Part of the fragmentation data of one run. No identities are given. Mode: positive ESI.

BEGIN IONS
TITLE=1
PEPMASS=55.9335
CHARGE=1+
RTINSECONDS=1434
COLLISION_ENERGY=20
46.507 100
50.861 100
52.135 100
END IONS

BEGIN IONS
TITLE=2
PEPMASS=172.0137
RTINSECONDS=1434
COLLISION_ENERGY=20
42.721 100
44.117 100
47.973 100
50.682 100
59.945 100
64.646 100
73.658 100
76.245 100
83.444 100
87.525 100
100.691 100
127.604 100
168.058 100
END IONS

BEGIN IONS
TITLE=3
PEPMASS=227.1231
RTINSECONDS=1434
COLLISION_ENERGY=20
45.037 62
46.008 16
53.038 100
57.954 16
141.999 16
142.978 16
172.215 16
176.081 16
185.810 16
END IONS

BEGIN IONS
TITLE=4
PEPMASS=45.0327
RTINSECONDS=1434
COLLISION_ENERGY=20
44.360 100
END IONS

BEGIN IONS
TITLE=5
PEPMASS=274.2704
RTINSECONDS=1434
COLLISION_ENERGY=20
56.942 30
84.078 7
150.988 7
187.236 7
192.084 7
195.001 7
257.858 7
258.020 7
259.294 7
274.270 100
END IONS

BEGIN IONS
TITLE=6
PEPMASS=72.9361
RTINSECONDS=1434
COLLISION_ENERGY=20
55.933 100
64.081 20
END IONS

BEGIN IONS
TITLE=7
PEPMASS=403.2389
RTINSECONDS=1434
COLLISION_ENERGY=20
46.968 20
62.035 78
63.051 20
113.973 98
215.107 20
264.912 20
283.074 20
306.806 20
341.876 100
397.934 20
END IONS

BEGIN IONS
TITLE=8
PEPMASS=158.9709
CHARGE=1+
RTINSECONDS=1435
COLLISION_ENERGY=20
45.905 7
47.071 7
52.020 7
55.933 100
56.941 69
56.964 35
74.977 7
81.970 7
84.078 7
END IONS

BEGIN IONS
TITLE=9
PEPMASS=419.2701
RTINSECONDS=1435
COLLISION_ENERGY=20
60.889 20
100.953 20
139.053 100
273.322 20
297.995 20
307.776 20
312.868 76
313.953 20
317.290 20
388.429 20
396.306 20
409.938 20
419.271 28
END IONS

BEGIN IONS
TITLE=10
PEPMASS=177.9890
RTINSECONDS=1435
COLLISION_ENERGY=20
42.034 100
44.008 59
50.944 14
104.923 14
158.119 14
END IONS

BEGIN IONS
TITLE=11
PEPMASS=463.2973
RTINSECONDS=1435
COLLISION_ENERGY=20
50.017 26
53.893 26
59.894 26
73.071 26
192.869 26
204.110 100
226.167 26
264.152 68
307.942 71
336.290 26
349.086 26
359.744 26
387.667 26
406.312 88
417.097 26
424.873 88
END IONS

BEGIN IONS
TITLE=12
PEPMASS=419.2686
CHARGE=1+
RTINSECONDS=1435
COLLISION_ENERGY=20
69.884 5
96.954 5
140.046 5
147.119 5
151.959 5
155.114 5
180.898 21
253.818 5
268.052 5
297.854 32
298.922 19
300.671 5
312.737 5
317.290 5
357.309 5
357.672 5
359.216 24
419.269 100
END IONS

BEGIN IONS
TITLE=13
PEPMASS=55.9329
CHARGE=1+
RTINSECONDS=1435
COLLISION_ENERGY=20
42.358 100
END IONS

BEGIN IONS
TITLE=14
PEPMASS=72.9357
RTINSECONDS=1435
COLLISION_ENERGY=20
49.094 10
49.943 10
51.819 10
55.932 100
58.925 10
64.588 10
72.936 28
END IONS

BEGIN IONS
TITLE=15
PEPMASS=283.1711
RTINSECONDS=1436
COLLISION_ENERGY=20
41.040 36
43.053 24
45.033 100
45.463 12
49.589 5
52.451 5
55.053 14
55.062 20
69.067 40
70.770 5
89.011 5
89.064 26
91.426 5
95.087 31
100.789 5
109.098 31
138.984 38
241.819 21
END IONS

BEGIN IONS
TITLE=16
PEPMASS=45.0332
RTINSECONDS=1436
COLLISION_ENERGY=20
42.528 100
END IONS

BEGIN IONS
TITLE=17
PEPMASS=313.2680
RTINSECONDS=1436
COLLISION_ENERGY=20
45.041 65
53.038 84
71.106 18
106.978 18
149.981 18
187.029 18
207.943 75
215.195 100
222.101 18
240.883 25
278.025 18
305.311 18
END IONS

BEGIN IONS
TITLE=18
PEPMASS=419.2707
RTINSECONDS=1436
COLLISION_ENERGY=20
55.054 71
77.057 9
85.061 9
86.084 9
128.975 9
143.061 9
149.893 9
195.946 9
197.878 9
243.876 9
251.996 9
259.962 9
291.326 9
306.721 9
309.013 9
337.236 9
419.271 100
END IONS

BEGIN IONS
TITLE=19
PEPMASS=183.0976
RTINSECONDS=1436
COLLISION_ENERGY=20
41.041 100
60.010 100
72.058 100
75.995 100
79.979 100
137.949 100
END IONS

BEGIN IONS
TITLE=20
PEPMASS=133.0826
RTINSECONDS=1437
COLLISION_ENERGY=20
56.961 100
77.979 100
84.867 100
114.984 100
END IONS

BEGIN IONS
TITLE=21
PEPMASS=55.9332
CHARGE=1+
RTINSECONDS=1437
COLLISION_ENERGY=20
41.915 14
51.223 14
55.934 100
END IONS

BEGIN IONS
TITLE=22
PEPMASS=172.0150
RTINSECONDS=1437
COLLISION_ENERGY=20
47.912 11
55.053 100
63.888 11
84.957 11
93.108 11
96.957 11
101.019 51
109.041 11
159.881 48
164.971 11
END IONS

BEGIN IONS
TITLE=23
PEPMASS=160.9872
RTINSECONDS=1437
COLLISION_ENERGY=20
41.037 100
57.913 21
77.979 15
99.998 15
146.870 15
END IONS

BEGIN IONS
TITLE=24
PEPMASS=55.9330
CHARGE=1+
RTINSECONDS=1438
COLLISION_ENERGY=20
45.140 7
51.766 7
55.934 100
END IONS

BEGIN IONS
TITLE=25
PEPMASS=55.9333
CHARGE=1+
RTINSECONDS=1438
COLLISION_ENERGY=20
48.182 47
53.547 47
55.935 100
END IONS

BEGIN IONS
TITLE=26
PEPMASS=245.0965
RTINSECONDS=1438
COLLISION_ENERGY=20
43.055 40
57.067 100
61.965 7
97.003 7
139.018 7
143.878 7
157.042 7
170.836 7
188.011 7
190.185 7
238.121 7
END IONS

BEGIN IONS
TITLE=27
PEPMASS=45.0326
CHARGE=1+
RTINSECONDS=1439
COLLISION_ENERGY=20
42.645 100
END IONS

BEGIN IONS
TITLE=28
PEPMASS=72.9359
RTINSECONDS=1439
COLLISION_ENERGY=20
41.329 7
42.234 7
45.226 7
46.660 7
55.934 100
56.933 27
65.400 7
65.740 7
67.325 7
END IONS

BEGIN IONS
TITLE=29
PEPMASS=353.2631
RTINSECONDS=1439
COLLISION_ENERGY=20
53.037 49
59.972 12
70.957 40
121.064 100
149.915 18
155.032 12
164.033 43
273.073 12
275.053 31
292.357 12
303.320 12
312.671 12
315.858 12
326.181 12
327.062 12
349.162 12
END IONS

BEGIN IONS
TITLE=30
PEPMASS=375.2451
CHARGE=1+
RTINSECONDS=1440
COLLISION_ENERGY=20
61.039 14
121.881 4
136.136 3
154.816 3
159.955 3
164.000 5
179.948 3
224.756 3
233.155 3
257.210 3
265.970 13
285.897 14
286.017 16
288.179 3
325.881 3
375.248 100
END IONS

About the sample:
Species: Homo sapiens
Mass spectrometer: Bruker TIMS tof MS
This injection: material: urine; extract: untreated raw urine; factor: Metabolite peak Area; chromatography: Reversed phase; Bruker Intensity Solo 1.8 C18-2 (2.1 × 100 mm 1.8 μm 90 Å)
Project: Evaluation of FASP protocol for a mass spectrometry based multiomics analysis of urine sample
